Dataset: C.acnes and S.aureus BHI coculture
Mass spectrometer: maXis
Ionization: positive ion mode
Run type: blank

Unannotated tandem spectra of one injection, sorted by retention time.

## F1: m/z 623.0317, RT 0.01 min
623.0319=998; 558.0162=334; 540.0060=999; 477.9890=381; 475.9937=231; 455.9871=195; 415.9723=130; 413.9761=137; 393.9708=202; 331.9534=115

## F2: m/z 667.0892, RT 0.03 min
623.0358=112; 622.9730=32; 622.0280=999; 540.0071=104; 477.9872=38; 393.9670=30; 334.9244=27; 176.9962=26

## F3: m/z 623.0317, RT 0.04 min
623.0327=999; 558.0166=349; 541.0085=117; 540.0059=976; 477.9890=388; 475.9933=221; 455.9869=199; 415.9718=145; 413.9760=150; 393.9700=208

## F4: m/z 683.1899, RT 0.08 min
623.0372=90; 622.0309=999; 540.0066=119; 532.1788=87; 439.1544=126; 310.1024=249; 282.1136=152; 258.1132=145; 147.0778=300; 130.0501=120

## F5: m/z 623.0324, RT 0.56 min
623.0323=999; 558.0172=333; 541.0088=128; 540.0063=955; 477.9898=362; 475.9939=225; 455.9881=197; 415.9733=128; 413.9773=130; 393.9707=226

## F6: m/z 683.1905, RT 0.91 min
623.0289=128; 622.0286=999; 439.1457=80; 421.1307=149; 310.1049=334; 282.1068=161; 276.1134=72; 258.1045=128; 147.0742=212; 130.0490=116

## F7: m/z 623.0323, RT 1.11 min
623.0317=999; 558.0160=313; 541.0089=119; 540.0058=964; 477.9890=386; 475.9935=206; 455.9877=200; 415.9727=138; 413.9766=143; 393.9701=221

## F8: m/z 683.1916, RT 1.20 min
624.0307=64; 623.0398=111; 622.0292=999; 558.0121=101; 438.1649=66; 310.1040=74; 282.1107=245; 258.1128=166; 241.0789=166; 147.0762=114

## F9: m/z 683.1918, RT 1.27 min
623.0306=181; 622.0285=999; 439.1453=520; 421.1350=278; 311.1076=244; 310.1038=544; 282.1067=476; 258.1123=388; 147.0765=764; 130.0478=211

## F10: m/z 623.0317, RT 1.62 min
623.0316=961; 558.0172=327; 540.0056=999; 477.9897=388; 475.9926=215; 455.9876=198; 415.9727=135; 413.9766=151; 393.9706=219; 331.9547=122

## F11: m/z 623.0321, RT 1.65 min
623.0327=930; 558.0170=346; 541.0070=116; 540.0068=999; 477.9892=367; 475.9951=211; 455.9870=204; 415.9729=151; 413.9770=145; 393.9708=224

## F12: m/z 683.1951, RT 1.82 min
624.0414=65; 623.0297=167; 622.0301=999; 585.2078=85; 539.9921=88; 439.1460=129; 438.1638=76; 359.0309=61; 310.1051=245; 282.1111=72

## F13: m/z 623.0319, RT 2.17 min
623.0310=999; 558.0165=356; 540.0054=976; 477.9891=399; 475.9926=214; 455.9879=192; 415.9728=128; 413.9760=135; 393.9696=209; 331.9525=129

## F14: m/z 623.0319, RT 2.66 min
623.0303=999; 558.0159=323; 541.0084=133; 540.0053=990; 477.9895=394; 475.9940=206; 455.9880=200; 415.9716=138; 413.9759=137; 393.9704=194

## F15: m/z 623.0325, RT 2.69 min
623.0317=940; 558.0162=330; 540.0054=999; 477.9884=394; 475.9939=241; 455.9867=201; 415.9734=148; 413.9760=131; 393.9707=223; 331.9535=123

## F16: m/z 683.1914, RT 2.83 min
623.0251=129; 622.0289=999; 439.1500=107; 421.1335=80; 310.1003=129; 282.1094=115; 258.1089=137; 147.0746=138; 136.0641=74; 130.0467=70

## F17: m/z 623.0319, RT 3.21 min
623.0337=936; 558.0178=317; 541.0100=128; 540.0071=999; 477.9904=404; 475.9937=248; 455.9884=197; 415.9739=129; 413.9774=152; 393.9709=197

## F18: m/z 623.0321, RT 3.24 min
623.0316=999; 558.0165=326; 541.0087=114; 540.0053=965; 477.9889=404; 475.9934=224; 455.9872=196; 415.9721=143; 413.9764=132; 393.9700=217

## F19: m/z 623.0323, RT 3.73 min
623.0318=939; 558.0163=365; 540.0065=999; 477.9897=375; 475.9937=207; 455.9877=194; 415.9722=136; 413.9760=149; 393.9702=219; 331.9540=122

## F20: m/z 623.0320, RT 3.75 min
623.0324=988; 558.0164=321; 541.0079=134; 540.0065=999; 477.9892=409; 475.9946=235; 455.9880=206; 415.9720=133; 413.9772=148; 393.9706=218

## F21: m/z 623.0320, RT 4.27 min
623.0314=999; 558.0151=341; 541.0083=132; 540.0062=986; 477.9897=412; 475.9935=235; 455.9874=193; 415.9734=131; 413.9763=157; 393.9702=242

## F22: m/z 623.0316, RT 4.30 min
623.0316=987; 558.0164=302; 540.0059=999; 477.9899=393; 475.9949=212; 455.9883=209; 415.9735=150; 413.9761=141; 393.9711=220; 331.9540=123

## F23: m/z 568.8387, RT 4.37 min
468.2530=245; 339.2006=150; 245.0760=171; 243.1375=124; 231.1169=223; 230.1127=999; 228.1674=121; 226.1141=202; 213.0869=137; 186.1218=172

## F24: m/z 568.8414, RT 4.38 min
468.2475=193; 397.2014=94; 339.2029=102; 284.1244=99; 231.1182=346; 230.1109=999; 227.1176=95; 226.1205=185; 213.0865=199; 199.0760=97

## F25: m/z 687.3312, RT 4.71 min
534.2176=140; 440.2471=179; 288.1190=145; 262.0996=99; 251.1489=107; 229.1523=999; 217.0817=303; 212.1020=124; 129.1030=106; 102.0533=91

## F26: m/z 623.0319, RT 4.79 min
623.0320=906; 558.0159=325; 541.0095=113; 540.0057=999; 477.9900=340; 475.9936=209; 455.9872=206; 415.9717=154; 413.9777=134; 393.9707=227

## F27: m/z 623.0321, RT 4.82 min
623.0326=896; 558.0174=323; 540.0059=999; 477.9889=384; 475.9944=234; 455.9871=202; 415.9707=148; 413.9767=136; 393.9701=215; 331.9537=133

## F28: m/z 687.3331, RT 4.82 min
534.2174=109; 498.2000=40; 440.2515=235; 309.1456=73; 288.1166=62; 230.1579=99; 229.1547=999; 217.0785=140; 212.1023=154; 189.0857=43

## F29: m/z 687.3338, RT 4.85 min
534.2250=82; 441.2530=51; 440.2440=220; 288.1212=99; 230.1568=79; 229.1544=999; 217.0824=243; 212.1026=134; 189.0862=62; 183.1478=69

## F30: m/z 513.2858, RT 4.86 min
472.2915=88; 455.2627=160; 427.2621=88; 342.1801=239; 246.1203=112; 245.1151=999; 217.1320=93; 195.1136=150; 171.1495=129; 148.0608=105

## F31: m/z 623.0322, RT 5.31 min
623.0323=982; 558.0166=349; 541.0100=116; 540.0061=999; 477.9895=393; 475.9935=210; 455.9872=186; 415.9724=140; 413.9782=117; 393.9718=221

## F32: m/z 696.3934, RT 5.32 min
632.2722=79; 622.0301=999; 583.3271=129; 321.1494=79; 296.1213=82; 284.1300=97; 245.1136=283; 244.1364=120; 215.1398=78; 200.1380=122

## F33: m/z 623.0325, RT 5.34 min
623.0326=946; 558.0176=334; 541.0087=115; 540.0065=999; 477.9906=390; 475.9933=217; 455.9883=187; 415.9736=147; 413.9761=140; 393.9703=211

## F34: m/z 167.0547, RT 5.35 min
167.0519=344; 162.0051=285; 151.0248=667; 141.0667=210; 134.0250=290; 133.0121=290; 126.0835=249; 124.0857=999; 123.0996=282; 120.0825=308

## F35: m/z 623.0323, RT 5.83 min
623.0317=982; 558.0167=330; 541.0083=108; 540.0060=999; 477.9904=385; 475.9937=212; 455.9879=174; 415.9726=136; 413.9766=133; 393.9710=191

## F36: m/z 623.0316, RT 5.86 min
623.0312=999; 558.0173=341; 540.0057=969; 477.9885=422; 475.9934=248; 455.9867=173; 415.9722=132; 413.9759=152; 393.9709=233; 331.9541=124

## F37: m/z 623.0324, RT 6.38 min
623.0314=955; 558.0171=344; 541.0087=132; 540.0063=999; 477.9883=409; 475.9925=233; 455.9873=200; 415.9716=144; 413.9767=148; 393.9705=261

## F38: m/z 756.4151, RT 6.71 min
490.1604=717; 375.1344=329; 264.0984=399; 247.0738=648; 244.0909=319; 229.1180=405; 219.0801=298; 201.1239=584; 200.1022=296; 176.0365=999

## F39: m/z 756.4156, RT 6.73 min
490.1596=999; 375.1331=571; 286.1379=296; 264.1001=645; 247.0740=701; 229.1153=411; 219.0797=487; 201.1221=633; 176.0375=970; 129.1015=319

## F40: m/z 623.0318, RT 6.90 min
623.0309=999; 558.0155=346; 541.0086=147; 540.0064=890; 477.9896=397; 475.9910=208; 455.9872=198; 413.9761=123; 393.9702=227; 331.9520=122

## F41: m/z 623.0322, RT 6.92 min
623.0314=890; 558.0168=307; 540.0055=999; 477.9885=395; 475.9932=233; 455.9869=181; 415.9712=139; 413.9765=121; 393.9696=193; 331.9527=124

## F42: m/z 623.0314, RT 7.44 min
623.0311=999; 558.0162=349; 540.0059=996; 477.9883=402; 475.9937=221; 455.9881=215; 415.9736=144; 413.9768=150; 393.9707=259; 331.9528=148

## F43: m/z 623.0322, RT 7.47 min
623.0312=999; 558.0165=331; 540.0059=981; 477.9893=436; 475.9935=227; 455.9862=221; 415.9728=150; 413.9760=137; 393.9710=222; 331.9534=133

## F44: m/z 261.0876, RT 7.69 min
188.0686=380; 186.0551=87; 171.0619=200; 170.0600=999; 163.0846=65; 142.0660=149; 140.0470=80; 116.0464=75; 115.0540=76; 109.0786=92

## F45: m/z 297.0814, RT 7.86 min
285.0299=70; 284.0332=200; 283.0316=999; 281.0514=188; 268.0047=63; 266.9980=467; 265.0200=205; 248.9848=117; 225.0428=356; 223.0260=50

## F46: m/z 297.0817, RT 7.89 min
285.0284=139; 284.0338=134; 283.0299=999; 282.0544=80; 281.0515=245; 268.0021=120; 266.9985=500; 265.0192=142; 226.0427=82; 225.0421=331

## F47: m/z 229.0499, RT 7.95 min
213.1138=370; 189.1137=374; 185.1090=397; 184.0959=393; 183.0918=791; 183.0525=459; 149.1068=448; 148.0854=999; 124.0834=513; 107.0863=332

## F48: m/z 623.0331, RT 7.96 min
623.0313=921; 558.0151=349; 541.0072=111; 540.0045=999; 477.9885=346; 475.9926=216; 455.9877=170; 415.9718=138; 413.9762=129; 393.9698=253

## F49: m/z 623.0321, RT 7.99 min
623.0325=999; 558.0170=315; 541.0108=107; 540.0057=958; 477.9894=390; 475.9938=211; 455.9890=204; 415.9725=157; 413.9777=173; 393.9724=214

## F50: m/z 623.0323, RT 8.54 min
623.0320=999; 558.0171=309; 541.0075=125; 540.0062=965; 477.9894=389; 475.9947=189; 455.9887=173; 413.9770=134; 393.9705=192; 331.9536=133

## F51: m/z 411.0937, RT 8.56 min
411.0927=999; 301.0786=79; 228.0381=120; 227.0405=293; 226.0475=110; 225.0437=97; 223.0597=77; 210.0297=64; 169.0526=104; 141.0683=64

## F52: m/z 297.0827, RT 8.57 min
285.0268=140; 284.0291=236; 283.0297=999; 281.0526=141; 268.9957=130; 268.0034=126; 267.0020=374; 248.9903=109; 226.0440=140; 225.0425=450

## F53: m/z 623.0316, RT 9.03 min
623.0325=947; 558.0161=326; 541.0090=136; 540.0063=999; 477.9901=379; 475.9937=245; 455.9869=165; 415.9745=116; 413.9768=170; 393.9709=233

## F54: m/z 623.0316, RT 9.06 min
623.0319=887; 558.0179=334; 540.0065=999; 477.9892=386; 475.9948=224; 455.9880=177; 415.9720=143; 413.9760=130; 393.9710=210; 331.9545=115

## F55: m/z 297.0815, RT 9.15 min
285.0274=162; 284.0331=435; 283.0305=999; 281.0517=251; 268.9997=94; 267.9981=248; 266.9995=596; 265.0186=189; 225.0400=501; 109.1028=78

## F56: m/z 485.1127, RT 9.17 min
485.1133=999; 302.0577=101; 301.0608=300; 300.0659=116; 228.2305=57; 227.0419=190; 226.0448=152; 225.0549=176; 224.0624=73; 223.0647=172

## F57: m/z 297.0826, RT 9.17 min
295.2196=207; 284.0309=470; 283.0319=999; 281.0530=214; 268.0024=286; 267.0019=599; 265.0210=278; 248.9862=110; 225.0417=253; 213.1088=141

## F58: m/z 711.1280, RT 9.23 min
711.1279=999; 709.4815=80; 417.0338=97; 361.0255=117; 359.0515=107; 356.0703=87; 344.9768=74; 285.0095=67; 223.0665=73; 105.0743=67

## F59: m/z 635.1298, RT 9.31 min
635.1302=999; 431.0849=47; 358.0670=49; 357.0653=126; 301.0623=109; 300.0591=82; 299.0620=79; 276.1598=51; 247.1647=58; 225.0414=139

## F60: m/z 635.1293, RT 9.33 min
635.1276=999; 357.0670=140; 355.0656=141; 304.0202=91; 302.0575=92; 301.0564=132; 299.0594=167; 227.0388=103; 225.0417=154; 223.0612=87

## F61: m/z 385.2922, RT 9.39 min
385.2906=999; 383.3086=107; 383.2788=110; 282.2758=90; 246.1322=64; 236.0863=60; 214.1168=65; 178.0664=66; 137.1318=68; 115.0471=80

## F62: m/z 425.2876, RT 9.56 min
425.2870=999; 381.1928=33; 364.1451=31; 324.3316=42; 282.2325=25; 225.0329=45; 224.1287=33; 160.0902=25; 132.1017=27; 123.0564=58

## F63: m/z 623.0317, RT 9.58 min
623.0316=968; 558.0167=323; 541.0092=107; 540.0062=999; 477.9891=387; 475.9943=258; 455.9869=186; 415.9739=151; 413.9775=154; 393.9706=209

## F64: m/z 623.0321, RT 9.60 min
623.0314=977; 558.0169=346; 541.0072=122; 540.0060=999; 477.9883=374; 475.9941=213; 455.9869=195; 415.9719=146; 413.9771=134; 393.9696=210

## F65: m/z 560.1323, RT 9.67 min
560.1323=999; 358.0670=111; 357.0683=150; 301.0594=239; 300.0602=148; 287.0098=128; 227.0403=99; 225.0592=121; 225.0444=120; 223.0652=130

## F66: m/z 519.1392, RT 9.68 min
359.0313=106; 344.9810=154; 301.0585=106; 300.0636=440; 299.0614=999; 283.0312=168; 281.0545=111; 239.0963=164; 167.0549=943; 149.0479=99

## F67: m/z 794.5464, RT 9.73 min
664.4516=307; 663.4527=471; 608.3880=404; 607.3917=999; 552.3263=350; 551.3256=959; 496.2695=316; 495.2617=647; 439.2044=119; 132.1002=343

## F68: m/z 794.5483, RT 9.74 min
664.4510=227; 663.4515=480; 608.3924=339; 607.3901=999; 553.3414=108; 552.3292=305; 551.3306=876; 496.2671=280; 495.2654=711; 132.1003=346

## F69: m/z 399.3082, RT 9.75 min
399.3074=999; 336.2252=107; 327.0488=31; 291.1692=46; 283.2621=54; 281.1748=37; 259.1297=30; 243.0718=42; 223.0971=31; 217.1342=34

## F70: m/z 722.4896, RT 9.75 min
685.4339=999; 664.4560=186; 663.4495=356; 608.3944=352; 607.3904=737; 552.3297=350; 551.3292=953; 496.2754=237; 495.2650=938; 439.2007=240

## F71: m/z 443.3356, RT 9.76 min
443.3354=999; 441.3635=61; 441.1706=58; 399.2012=58; 189.0157=53; 178.0547=60; 174.0807=57; 138.0552=67; 132.0991=53; 105.0347=70

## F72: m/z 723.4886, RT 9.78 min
686.4390=270; 685.4337=999; 663.4527=235; 608.3940=212; 607.3919=507; 552.3301=211; 551.3277=558; 496.2700=182; 495.2661=600; 439.2066=128

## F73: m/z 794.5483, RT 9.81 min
664.4566=299; 663.4567=509; 608.3959=303; 607.3909=853; 552.3306=388; 551.3274=999; 496.2696=207; 495.2662=663; 439.2040=83; 132.1015=217

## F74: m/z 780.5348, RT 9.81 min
664.4589=287; 663.4510=749; 608.3929=548; 607.3885=984; 552.3312=436; 551.3284=999; 496.2700=263; 495.2676=834; 439.2067=207; 118.0868=183

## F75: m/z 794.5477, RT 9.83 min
664.4579=289; 663.4554=546; 608.3937=461; 607.3914=928; 552.3328=426; 551.3290=999; 496.2689=205; 495.2658=606; 439.2017=131; 132.1011=224

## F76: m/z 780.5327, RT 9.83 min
664.4562=318; 663.4546=482; 608.3965=396; 607.3922=851; 552.3323=464; 551.3291=999; 496.2695=246; 495.2663=757; 118.0861=174; 116.0721=163

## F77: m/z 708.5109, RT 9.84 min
663.4540=435; 608.3953=406; 607.3881=660; 551.3273=999; 496.2668=362; 495.2691=869; 359.0286=348; 357.0723=507; 356.0692=521; 355.0696=680

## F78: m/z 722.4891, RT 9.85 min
685.4340=748; 664.4577=135; 663.4515=303; 608.3968=262; 607.3909=602; 552.3315=333; 551.3275=899; 496.2700=245; 495.2656=999; 439.2010=202

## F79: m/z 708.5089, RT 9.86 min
663.4471=407; 608.3961=269; 607.3902=637; 552.3286=602; 551.3250=999; 496.2690=516; 495.2641=918; 357.0652=490; 356.0701=378; 355.0691=314

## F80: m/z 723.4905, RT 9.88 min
686.4365=259; 685.4352=999; 663.4523=256; 608.3938=211; 607.3907=493; 552.3312=249; 551.3279=703; 496.2692=205; 495.2651=635; 439.2029=117

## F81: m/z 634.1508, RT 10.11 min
634.1512=999; 361.0267=135; 358.0692=259; 357.0689=424; 356.0693=185; 301.0605=242; 300.0627=203; 225.0593=166; 224.0635=176; 223.0623=167

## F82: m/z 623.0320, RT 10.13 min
623.0322=999; 558.0172=308; 541.0096=129; 540.0066=939; 477.9898=364; 475.9953=208; 455.9877=166; 415.9739=102; 413.9768=132; 393.9712=190

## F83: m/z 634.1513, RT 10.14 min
634.1513=999; 358.0681=183; 357.0690=379; 356.0687=223; 355.0693=177; 301.0608=247; 300.0644=164; 227.0419=165; 225.0602=186; 223.0650=237

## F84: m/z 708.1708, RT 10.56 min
708.1701=999; 361.0261=254; 358.0689=232; 357.0671=441; 356.0699=217; 355.0692=272; 301.0571=256; 300.0648=168; 299.0635=210; 223.0632=198

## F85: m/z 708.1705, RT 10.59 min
708.1708=999; 361.0284=259; 360.0291=212; 358.0699=251; 357.0696=434; 356.0699=240; 355.0686=225; 301.0606=231; 299.0632=211; 223.0650=246

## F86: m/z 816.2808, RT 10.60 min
371.1007=59; 360.0233=45; 359.0292=77; 355.0739=108; 299.0638=53; 285.0120=31; 240.0908=34; 223.0642=102; 133.1012=74; 132.1002=999

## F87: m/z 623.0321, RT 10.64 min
623.0323=999; 558.0164=357; 541.0081=147; 540.0065=978; 477.9899=396; 475.9933=277; 455.9864=224; 415.9731=141; 413.9744=154; 393.9703=249

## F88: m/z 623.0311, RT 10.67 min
623.0308=941; 558.0154=317; 541.0082=127; 540.0059=999; 477.9897=393; 475.9942=228; 455.9866=194; 415.9722=151; 413.9758=151; 393.9704=234

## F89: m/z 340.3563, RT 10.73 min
340.3545=999; 338.3027=54; 296.1426=86; 294.1660=107; 293.1874=76; 221.1484=59; 208.0537=61; 182.1227=62; 180.1064=59; 119.0859=61

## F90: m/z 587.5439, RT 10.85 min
587.5442=999; 558.0107=140; 336.1193=64; 284.2060=75; 283.1385=64; 146.0587=90; 142.1327=61; 137.0934=72; 124.0837=64; 123.1160=111

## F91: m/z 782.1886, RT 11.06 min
782.1896=999; 373.0974=165; 361.0267=240; 359.0294=187; 357.0693=377; 356.0725=303; 355.0702=377; 301.0595=272; 299.0622=298; 223.0631=214

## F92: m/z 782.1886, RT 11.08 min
782.1879=999; 361.0265=210; 358.0690=195; 357.0683=474; 356.0717=272; 355.0705=295; 301.0593=218; 300.0638=201; 299.0625=308; 223.0625=219

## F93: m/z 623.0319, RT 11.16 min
623.0342=761; 558.0157=327; 541.0091=127; 540.0071=999; 477.9888=392; 475.9976=244; 455.9881=188; 415.9714=130; 413.9811=196; 393.9728=230

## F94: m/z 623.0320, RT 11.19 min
623.0301=908; 558.0162=371; 541.0067=166; 540.0052=999; 477.9889=379; 475.9936=268; 455.9905=194; 415.9734=145; 393.9681=210; 331.9554=133

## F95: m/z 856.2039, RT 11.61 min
856.2079=999; 361.0269=202; 360.0280=180; 357.0699=362; 356.0726=280; 355.0714=308; 301.0576=272; 300.0613=226; 299.0603=253; 285.0068=195

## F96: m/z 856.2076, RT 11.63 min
856.2070=999; 431.0869=140; 358.0672=192; 357.0678=385; 356.0699=199; 355.0714=262; 301.0605=143; 300.0600=141; 299.0608=201; 223.0629=208

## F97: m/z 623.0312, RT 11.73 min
623.0332=929; 558.0157=347; 541.0081=216; 540.0048=999; 477.9902=438; 475.9936=266; 455.9846=233; 413.9688=287; 393.9738=305; 351.9543=217

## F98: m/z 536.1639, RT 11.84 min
415.0360=143; 359.0276=125; 344.9756=227; 301.0625=135; 300.0622=225; 299.0610=999; 281.0479=104; 239.0941=151; 225.0428=105; 167.0547=533

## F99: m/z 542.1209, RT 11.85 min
542.1203=999; 418.0393=98; 346.9737=84; 303.0609=97; 302.0620=214; 301.0602=279; 300.0653=188; 299.0636=91; 283.0542=83; 256.2686=87

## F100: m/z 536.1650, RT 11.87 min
415.0351=130; 359.0267=104; 344.9781=224; 301.0586=144; 300.0619=290; 299.0619=999; 281.0490=128; 239.0939=131; 225.0424=98; 167.0543=461

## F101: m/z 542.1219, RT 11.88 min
542.1212=999; 346.9754=70; 302.0599=109; 301.0634=219; 300.0622=165; 299.0597=182; 241.0958=92; 168.0549=87; 167.0546=197; 157.1339=61

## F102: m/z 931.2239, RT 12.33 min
931.2277=999; 929.2264=946; 373.0999=147; 372.1022=117; 361.0260=227; 358.0684=124; 357.0658=240; 356.0718=187; 355.0687=262; 224.0676=121

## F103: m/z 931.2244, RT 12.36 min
931.2200=865; 929.2308=999; 372.0987=146; 360.0280=144; 358.0641=122; 357.0651=212; 356.0650=171; 301.0587=204; 299.0582=120; 223.0631=181

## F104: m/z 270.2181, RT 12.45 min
230.1365=97; 227.1474=150; 226.1468=335; 225.1594=999; 224.1326=184; 207.1480=234; 169.0852=102; 168.1013=536; 167.1201=205; 140.1087=150

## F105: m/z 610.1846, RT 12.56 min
418.9962=226; 373.0808=207; 357.0677=207; 356.0709=328; 355.0711=999; 303.0234=172; 299.0620=651; 285.0102=514; 239.0950=761; 167.0552=424

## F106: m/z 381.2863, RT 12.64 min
381.2886=999; 336.2261=858; 292.1749=126; 291.1712=394; 279.1753=177; 263.1379=106; 234.1114=219; 225.1571=169; 206.0879=91; 180.1011=114

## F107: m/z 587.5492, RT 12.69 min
587.5489=999; 569.2012=56; 313.0979=59; 297.1019=62; 242.1549=54

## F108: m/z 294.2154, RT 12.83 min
294.2159=245; 250.1543=198; 249.1582=999; 247.1399=340; 221.1619=199; 193.1295=179; 191.1144=132; 137.0685=200; 134.0962=99; 125.0693=264

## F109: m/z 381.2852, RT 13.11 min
381.2852=937; 336.2308=626; 291.1695=999; 279.1658=175; 263.1360=131; 236.1297=182; 234.1105=389; 225.1602=204; 206.1162=191; 180.1035=255

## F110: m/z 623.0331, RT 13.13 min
623.0318=947; 558.0173=300; 541.0092=127; 540.0045=999; 477.9885=422; 475.9927=304; 455.9881=199; 415.9710=169; 393.9708=208; 331.9534=137

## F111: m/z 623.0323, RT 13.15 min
623.0317=879; 558.0165=335; 540.0053=999; 477.9893=341; 475.9920=252; 455.9878=221; 415.9734=138; 413.9749=159; 393.9696=253; 331.9536=115

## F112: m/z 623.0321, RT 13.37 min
623.0325=995; 558.0167=309; 541.0085=114; 540.0063=999; 477.9887=364; 475.9935=233; 455.9870=194; 415.9719=119; 413.9752=140; 393.9709=226

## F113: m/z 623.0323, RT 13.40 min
623.0317=941; 558.0164=319; 541.0088=116; 540.0065=999; 477.9895=388; 475.9945=211; 455.9873=182; 415.9728=140; 413.9771=151; 393.9707=200

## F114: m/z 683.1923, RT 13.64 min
623.0430=154; 622.0289=999; 540.0089=54; 439.1449=120; 421.1399=67; 310.1037=131; 282.0979=58; 258.1134=59; 213.0865=53; 130.0496=69

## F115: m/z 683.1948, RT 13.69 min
623.0355=125; 622.0291=999; 558.0097=43; 549.1904=37; 540.0021=82; 421.1411=53; 310.1041=102; 306.0664=47; 282.1072=50; 227.1052=41

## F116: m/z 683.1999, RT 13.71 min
624.0345=49; 623.0286=220; 622.0305=999; 540.0086=122; 477.9855=54; 393.1435=54; 310.1075=106; 258.1065=50; 241.0796=96; 147.0735=56

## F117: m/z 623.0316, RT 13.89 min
623.0309=999; 558.0168=344; 541.0083=119; 540.0052=997; 477.9890=399; 475.9940=221; 455.9875=202; 415.9727=145; 413.9770=141; 393.9702=228
